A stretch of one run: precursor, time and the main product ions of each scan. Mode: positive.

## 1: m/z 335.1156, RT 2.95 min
105.030 = 6
178.999 = 3
230.069 = 100
231.072 = 7
267.055 = 3
285.059 = 6
313.060 = 3

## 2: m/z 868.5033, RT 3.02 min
215.010 = 6
248.142 = 7
249.072 = 8
278.079 = 7
353.066 = 6
355.152 = 8
395.224 = 7
449.196 = 6
472.987 = 9
509.306 = 8
509.976 = 7
605.374 = 8
644.011 = 9
778.371 = 9
833.001 = 16
860.607 = 7
861.558 = 8
868.503 = 100

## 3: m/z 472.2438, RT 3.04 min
180.101 = 97
181.104 = 36
232.089 = 14
233.150 = 9
303.170 = 46
304.166 = 12
311.139 = 11
346.139 = 11
347.164 = 100
348.164 = 19
349.700 = 9
385.043 = 8
403.993 = 12
420.189 = 8
453.730 = 11
470.235 = 9
470.297 = 10
472.242 = 42

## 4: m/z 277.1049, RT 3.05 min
130.083 = 4
135.037 = 10
191.163 = 5
196.911 = 5
220.995 = 5
225.174 = 5
230.003 = 7
233.010 = 8
245.188 = 7
251.012 = 6
255.211 = 8
265.110 = 12
275.274 = 7
277.103 = 100

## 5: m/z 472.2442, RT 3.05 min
126.097 = 6
129.983 = 12
166.083 = 7
168.063 = 8
180.099 = 65
181.104 = 8
185.056 = 6
245.160 = 8
303.172 = 56
304.168 = 19
325.148 = 16
344.167 = 13
347.017 = 11
347.118 = 11
347.158 = 100
348.164 = 13
432.989 = 7
472.246 = 50

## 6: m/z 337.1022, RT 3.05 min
124.073 = 2
126.086 = 3
157.062 = 1
217.010 = 1
219.053 = 1
254.105 = 1
263.107 = 1
270.021 = 2
288.924 = 1
315.803 = 1
316.145 = 1
316.790 = 1
324.134 = 1
325.148 = 18
325.653 = 6
326.149 = 1
335.166 = 2
337.104 = 100

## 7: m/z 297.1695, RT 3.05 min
83.080 = 32
124.073 = 26
125.080 = 24
126.087 = 100
164.066 = 15
170.081 = 8
185.112 = 6
197.111 = 7
211.118 = 16
213.136 = 6
225.138 = 10
267.169 = 8
270.141 = 7
271.143 = 7
275.177 = 6
285.159 = 36
295.150 = 6
297.170 = 88

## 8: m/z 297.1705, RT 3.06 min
83.081 = 23
110.057 = 4
111.077 = 4
124.073 = 7
125.078 = 15
126.088 = 100
127.091 = 10
164.074 = 5
166.087 = 8
178.084 = 4
212.128 = 5
248.153 = 5
275.056 = 4
281.116 = 5
283.146 = 6
285.158 = 21
295.197 = 4
297.169 = 46

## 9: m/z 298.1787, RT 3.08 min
83.079 = 23
105.067 = 6
124.071 = 11
125.085 = 7
126.055 = 7
126.088 = 100
127.095 = 13
166.083 = 7
197.123 = 7
212.112 = 7
225.140 = 11
229.093 = 8
261.232 = 6
268.159 = 6
271.142 = 8
283.141 = 9
285.158 = 22
298.177 = 37

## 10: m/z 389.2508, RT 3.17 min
161.092 = 5
177.052 = 7
221.112 = 6
233.149 = 7
247.175 = 9
259.065 = 6
287.030 = 14
290.889 = 11
297.165 = 6
303.067 = 8
307.022 = 6
329.136 = 5
333.177 = 8
343.137 = 6
346.102 = 5
371.114 = 7
373.263 = 8
389.250 = 100

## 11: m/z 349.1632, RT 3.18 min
105.066 = 5
130.056 = 6
143.092 = 5
157.087 = 5
175.982 = 7
196.110 = 7
200.099 = 5
207.097 = 5
207.121 = 5
234.023 = 6
250.999 = 5
271.154 = 5
289.087 = 5
301.223 = 5
309.034 = 5
328.126 = 5
347.189 = 7
349.164 = 100

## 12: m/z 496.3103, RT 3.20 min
170.082 = 6
177.030 = 5
289.142 = 6
297.149 = 7
341.117 = 8
365.281 = 7
373.887 = 5
374.208 = 5
398.343 = 20
414.344 = 7
425.893 = 5
432.998 = 6
452.024 = 7
458.285 = 7
462.874 = 5
493.272 = 7
494.284 = 8
496.309 = 100

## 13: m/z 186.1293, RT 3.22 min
113.055 = 5
127.090 = 14
143.992 = 4
144.992 = 5
145.108 = 9
154.956 = 6
163.007 = 3
163.114 = 100
163.940 = 5
181.123 = 7
182.127 = 4
183.129 = 7
186.129 = 28

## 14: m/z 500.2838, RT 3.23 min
183.143 = 6
201.100 = 5
216.145 = 5
280.112 = 6
330.238 = 6
333.136 = 5
337.158 = 7
380.336 = 22
381.337 = 10
383.132 = 6
402.948 = 5
421.076 = 5
433.070 = 5
441.302 = 7
442.815 = 7
481.223 = 6
491.195 = 7
500.280 = 100

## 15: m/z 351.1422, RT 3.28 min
175.146 = 6
204.024 = 8
223.099 = 7
224.093 = 8
230.098 = 6
231.102 = 7
291.125 = 12
293.099 = 6
293.135 = 7
314.181 = 7
315.189 = 8
331.107 = 6
335.145 = 6
341.110 = 8
349.156 = 14
349.204 = 12
349.274 = 9
351.140 = 100

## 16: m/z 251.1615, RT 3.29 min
113.056 = 3
133.978 = 3
157.099 = 3
186.104 = 3
197.113 = 3
201.000 = 4
217.157 = 3
224.064 = 3
224.899 = 3
228.945 = 3
236.136 = 3
249.139 = 3
251.161 = 100

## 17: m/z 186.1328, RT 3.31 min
75.021 = 30
77.005 = 11
84.955 = 16
107.043 = 9
125.980 = 6
127.092 = 23
128.946 = 7
143.104 = 5
143.952 = 7
145.103 = 18
159.078 = 6
163.112 = 100
164.111 = 16
173.080 = 12
181.124 = 38
182.062 = 10
186.131 = 13

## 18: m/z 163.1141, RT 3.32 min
75.024 = 8
105.030 = 100
109.012 = 8
128.045 = 9
137.057 = 11
140.054 = 9
146.102 = 6
149.066 = 7
163.116 = 20

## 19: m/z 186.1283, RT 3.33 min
75.021 = 15
77.002 = 4
95.009 = 5
109.035 = 5
127.089 = 19
145.099 = 32
146.100 = 5
151.064 = 6
157.964 = 4
161.965 = 4
162.005 = 4
163.114 = 100
164.059 = 6
164.117 = 17
177.006 = 5
181.125 = 44
186.130 = 25

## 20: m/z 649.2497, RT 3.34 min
176.080 = 8
180.099 = 10
271.112 = 9
282.901 = 8
285.103 = 8
313.150 = 8
337.104 = 100
343.186 = 10
344.182 = 8
345.142 = 70
346.150 = 28
347.123 = 8
389.248 = 8
539.444 = 10
540.025 = 8
573.284 = 8
646.370 = 11
649.252 = 33

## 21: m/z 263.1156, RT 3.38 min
261.110 = 100
263.114 = 25

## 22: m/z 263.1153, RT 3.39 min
261.110 = 100
263.114 = 24

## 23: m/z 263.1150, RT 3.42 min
261.110 = 100
263.114 = 25

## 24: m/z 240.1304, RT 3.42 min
105.029 = 24
117.086 = 11
163.073 = 100
164.075 = 7

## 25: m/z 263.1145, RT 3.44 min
261.110 = 100
263.116 = 32

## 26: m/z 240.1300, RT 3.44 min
105.029 = 26
117.088 = 12
123.040 = 5
163.073 = 100
164.078 = 8

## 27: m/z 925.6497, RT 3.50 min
116.067 = 100
117.071 = 25
229.156 = 30
237.120 = 24
265.117 = 13
497.778 = 15
539.997 = 18
581.491 = 13
585.081 = 13
703.124 = 17
726.982 = 14
766.429 = 16
843.205 = 17
885.867 = 17
896.885 = 13
900.361 = 15
901.296 = 20
925.660 = 96

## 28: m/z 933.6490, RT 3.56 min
116.066 = 100
189.105 = 17
229.151 = 24
237.123 = 42
265.127 = 23
314.102 = 18
316.903 = 18
399.212 = 22
439.226 = 18
501.178 = 19
592.353 = 17
606.242 = 18
644.021 = 22
695.521 = 17
754.320 = 23
923.676 = 22
931.146 = 18
933.657 = 20

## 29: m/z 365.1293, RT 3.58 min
149.058 = 57
207.071 = 54
219.016 = 51
244.179 = 57
253.145 = 54
285.096 = 57
287.039 = 70
287.192 = 70
321.156 = 59
326.953 = 62
343.081 = 49
344.749 = 46
345.251 = 97
347.227 = 57
348.211 = 100
349.234 = 65
351.037 = 43
363.356 = 49

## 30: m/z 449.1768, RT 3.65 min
89.055 = 14
130.040 = 5
149.020 = 51
149.057 = 100
183.113 = 6
193.040 = 11
193.084 = 29
194.094 = 13
229.056 = 6
237.069 = 6
240.078 = 6
348.922 = 6
374.229 = 8
407.065 = 6
429.299 = 8
446.766 = 7
447.309 = 7
449.177 = 96

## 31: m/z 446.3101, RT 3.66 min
89.055 = 12
149.016 = 8
149.057 = 100
150.066 = 5
169.104 = 7
185.044 = 5
193.091 = 15
239.159 = 6
281.116 = 7
337.994 = 6
341.103 = 7
351.090 = 8
384.655 = 6
411.708 = 8
425.295 = 5
429.046 = 6
438.466 = 6
444.146 = 6

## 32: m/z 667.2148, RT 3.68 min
111.078 = 4
177.123 = 4
197.014 = 4
234.018 = 6
337.104 = 71
338.108 = 14
350.164 = 4
353.047 = 5
353.100 = 100
354.103 = 32
355.105 = 7
430.230 = 4
453.514 = 4
533.005 = 6
554.145 = 4
609.246 = 7
656.880 = 6
661.365 = 4

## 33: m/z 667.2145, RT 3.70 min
228.145 = 4
251.162 = 6
269.096 = 4
321.130 = 4
337.038 = 6
337.060 = 6
337.106 = 55
353.099 = 100
354.053 = 5
354.103 = 19
396.181 = 5
463.352 = 4
511.302 = 4
512.254 = 5
530.290 = 4
566.515 = 4
625.061 = 5
665.332 = 6

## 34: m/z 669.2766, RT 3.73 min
227.149 = 8
250.132 = 6
337.104 = 99
338.107 = 12
353.099 = 97
354.096 = 20
355.152 = 6
375.160 = 5
412.325 = 7
456.680 = 6
548.023 = 9
609.256 = 25
610.259 = 15
621.987 = 6
622.045 = 10
658.965 = 6
667.361 = 9
669.272 = 100

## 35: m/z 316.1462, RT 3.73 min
99.984 = 7
109.099 = 6
149.055 = 100
150.060 = 9
150.134 = 6
165.163 = 7
180.099 = 37
201.160 = 5
245.122 = 7
253.081 = 6
264.164 = 8
273.121 = 6
279.228 = 15
286.098 = 8
298.274 = 6
301.232 = 10
303.159 = 7
305.120 = 7

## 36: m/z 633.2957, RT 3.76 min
224.061 = 14
329.125 = 10
337.105 = 8
347.132 = 15
348.136 = 12
349.160 = 10
365.140 = 23
367.158 = 8
377.145 = 14
384.144 = 8
454.198 = 16
475.744 = 12
508.216 = 12
510.223 = 19
551.176 = 9
631.273 = 9
631.355 = 8
633.293 = 100

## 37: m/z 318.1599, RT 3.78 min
83.081 = 4
120.077 = 8
121.089 = 5
124.074 = 9
138.091 = 5
168.098 = 6
180.100 = 100
181.105 = 24
185.024 = 5
206.048 = 10
222.040 = 5
224.049 = 9
240.051 = 9
242.068 = 7
243.068 = 6
256.249 = 4
261.109 = 7
318.158 = 4

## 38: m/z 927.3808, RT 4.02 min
190.122 = 3
221.139 = 2
425.231 = 3
437.194 = 12
481.265 = 3
501.206 = 3
507.228 = 4
535.296 = 3
571.154 = 2
601.117 = 2
666.858 = 3
687.311 = 2
747.319 = 3
775.748 = 3
841.326 = 2
867.366 = 12
868.351 = 7
927.382 = 100

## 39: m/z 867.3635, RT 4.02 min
221.106 = 7
255.040 = 7
437.192 = 16
450.335 = 11
453.167 = 15
454.173 = 16
501.680 = 7
601.247 = 8
604.320 = 7
611.223 = 8
632.729 = 7
654.311 = 7
747.110 = 8
807.337 = 13
808.334 = 10
860.394 = 8
863.518 = 7
867.360 = 100

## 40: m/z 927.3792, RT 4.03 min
158.104 = 4
399.266 = 3
411.225 = 3
425.232 = 5
437.199 = 8
465.273 = 3
482.242 = 4
584.953 = 3
687.295 = 4
732.112 = 3
748.322 = 5
807.328 = 8
819.080 = 4
853.172 = 3
867.360 = 13
868.365 = 12
925.357 = 4
927.377 = 100

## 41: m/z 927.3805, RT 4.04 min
262.167 = 3
325.263 = 3
365.219 = 3
437.187 = 3
533.256 = 3
643.673 = 3
657.670 = 3
723.687 = 3
738.266 = 3
807.330 = 4
808.326 = 3
817.447 = 3
840.753 = 3
867.358 = 11
868.346 = 7
868.641 = 3
908.265 = 3
927.383 = 100

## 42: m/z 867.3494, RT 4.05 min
365.210 = 7
551.291 = 9
567.289 = 7
577.151 = 8
592.454 = 8
608.208 = 7
622.045 = 10
687.305 = 7
747.318 = 14
747.368 = 8
793.665 = 10
807.308 = 13
807.344 = 8
807.617 = 9
819.046 = 9
837.275 = 7
864.399 = 7
867.362 = 100

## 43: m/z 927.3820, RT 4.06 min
261.089 = 4
345.177 = 4
505.289 = 4
580.075 = 4
747.299 = 4
797.867 = 5
801.358 = 4
807.336 = 9
808.333 = 6
808.362 = 5
815.200 = 4
867.355 = 23
868.365 = 9
869.365 = 7
877.467 = 7
881.045 = 5
910.474 = 4
927.377 = 100

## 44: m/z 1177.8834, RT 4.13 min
339.267 = 4
357.279 = 100
358.282 = 26
359.288 = 3
375.289 = 25
376.293 = 6
393.300 = 4
767.584 = 6
768.586 = 3
785.592 = 100
786.596 = 55
787.599 = 15

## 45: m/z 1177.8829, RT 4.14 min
243.212 = 3
339.268 = 5
357.280 = 100
358.282 = 27
375.289 = 32
376.292 = 7
393.299 = 3
767.585 = 5
768.590 = 3
783.581 = 6
785.593 = 90
786.597 = 46
787.600 = 12
788.599 = 3

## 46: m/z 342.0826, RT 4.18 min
105.029 = 78
106.031 = 4
149.057 = 100
150.059 = 8
182.971 = 5
212.982 = 4
238.999 = 11
265.016 = 18
267.018 = 3
281.031 = 6
283.025 = 89
284.028 = 10
285.030 = 9
340.111 = 9
342.083 = 25

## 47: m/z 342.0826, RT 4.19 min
105.029 = 71
106.033 = 6
149.057 = 95
150.060 = 14
163.075 = 7
212.991 = 5
230.994 = 5
238.998 = 12
240.001 = 5
265.014 = 14
267.017 = 5
269.131 = 5
281.031 = 7
283.026 = 100
284.025 = 15
285.033 = 13
340.110 = 11
342.085 = 11

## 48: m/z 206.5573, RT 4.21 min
105.030 = 100
106.031 = 7
109.094 = 5
165.033 = 9
182.016 = 6
195.012 = 5
195.036 = 5
196.998 = 4
198.021 = 5
204.056 = 9

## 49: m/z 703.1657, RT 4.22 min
311.183 = 8
335.217 = 7
337.101 = 17
338.112 = 9
373.065 = 8
387.248 = 9
389.043 = 19
389.194 = 9
389.263 = 9
391.046 = 11
391.185 = 12
407.058 = 100
409.061 = 14
543.188 = 10
544.165 = 9
614.440 = 8
641.792 = 15
701.383 = 16

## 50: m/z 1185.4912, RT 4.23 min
247.115 = 7
383.156 = 4
563.309 = 4
613.345 = 4
649.309 = 4
685.343 = 6
777.447 = 5
800.389 = 5
860.410 = 4
872.555 = 6
908.868 = 4
991.659 = 4
1065.444 = 4
1066.475 = 7
1125.489 = 5
1150.715 = 6
1153.003 = 4
1185.490 = 100

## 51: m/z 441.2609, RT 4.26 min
95.083 = 11
125.130 = 8
155.007 = 100
173.027 = 11
191.094 = 8
226.120 = 8
229.045 = 36
269.245 = 20
295.226 = 8
315.244 = 9
318.222 = 11
336.982 = 8
339.262 = 8
373.203 = 8
373.233 = 13
389.188 = 9
430.751 = 11
434.835 = 9

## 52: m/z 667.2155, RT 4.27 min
337.104 = 100
337.246 = 3
338.108 = 21
353.103 = 14

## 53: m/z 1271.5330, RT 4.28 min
569.263 = 5
683.355 = 3
711.660 = 4
756.212 = 3
785.320 = 3
829.392 = 4
838.393 = 5
898.418 = 4
905.461 = 3
920.482 = 3
1072.211 = 3
1091.578 = 3
1151.598 = 3
1152.492 = 7
1211.490 = 8
1212.499 = 7
1212.550 = 8
1271.529 = 100

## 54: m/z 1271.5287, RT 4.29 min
247.143 = 4
407.022 = 4
469.269 = 4
555.312 = 4
591.391 = 4
633.322 = 4
633.360 = 5
788.789 = 5
797.088 = 4
955.177 = 4
955.476 = 5
1043.505 = 5
1074.940 = 4
1150.131 = 4
1211.138 = 4
1213.462 = 5
1266.931 = 5
1271.534 = 100

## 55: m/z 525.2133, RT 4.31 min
99.079 = 12
165.088 = 9
217.055 = 9
249.165 = 10
261.110 = 11
321.195 = 11
377.268 = 9
403.175 = 12
405.681 = 10
456.372 = 9
460.192 = 12
499.576 = 12
507.323 = 11
507.366 = 20
522.320 = 12
522.399 = 9
523.360 = 22
525.210 = 100

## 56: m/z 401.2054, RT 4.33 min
133.969 = 15
163.074 = 21
165.996 = 6
187.152 = 8
195.171 = 6
290.084 = 7
327.165 = 6
336.983 = 9
341.240 = 6
345.149 = 13
345.993 = 7
357.139 = 6
360.728 = 9
363.266 = 6
374.442 = 6
399.271 = 9
399.324 = 25
401.207 = 100

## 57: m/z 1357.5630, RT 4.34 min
333.179 = 6
349.241 = 7
362.064 = 5
496.343 = 6
654.415 = 6
832.766 = 5
948.977 = 5
965.419 = 6
998.683 = 5
1067.699 = 5
1083.158 = 5
1087.247 = 5
1223.747 = 5
1237.519 = 8
1297.555 = 14
1298.509 = 6
1321.512 = 7
1357.564 = 100

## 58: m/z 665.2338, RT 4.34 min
183.116 = 3
337.105 = 83
338.108 = 20
351.120 = 100
352.124 = 21
353.142 = 3
622.030 = 3
662.423 = 4

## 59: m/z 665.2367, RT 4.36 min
163.113 = 3
309.167 = 3
337.101 = 59
338.109 = 23
349.237 = 3
351.055 = 5
351.120 = 100
352.121 = 20
353.135 = 3
357.153 = 3
365.113 = 3
576.290 = 3
610.356 = 3
663.446 = 10

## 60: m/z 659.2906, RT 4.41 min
175.099 = 8
193.119 = 6
248.119 = 6
337.103 = 30
338.103 = 11
340.102 = 9
345.181 = 100
346.189 = 9
347.222 = 6
353.204 = 10
409.130 = 8
485.321 = 8
519.373 = 7
579.314 = 7
606.553 = 6
656.411 = 7
656.455 = 9
657.390 = 9

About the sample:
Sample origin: Homo sapiens
Instrument: maXis
Material: feces
Clinical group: healthy
Title: DrugMetabolism
Keywords: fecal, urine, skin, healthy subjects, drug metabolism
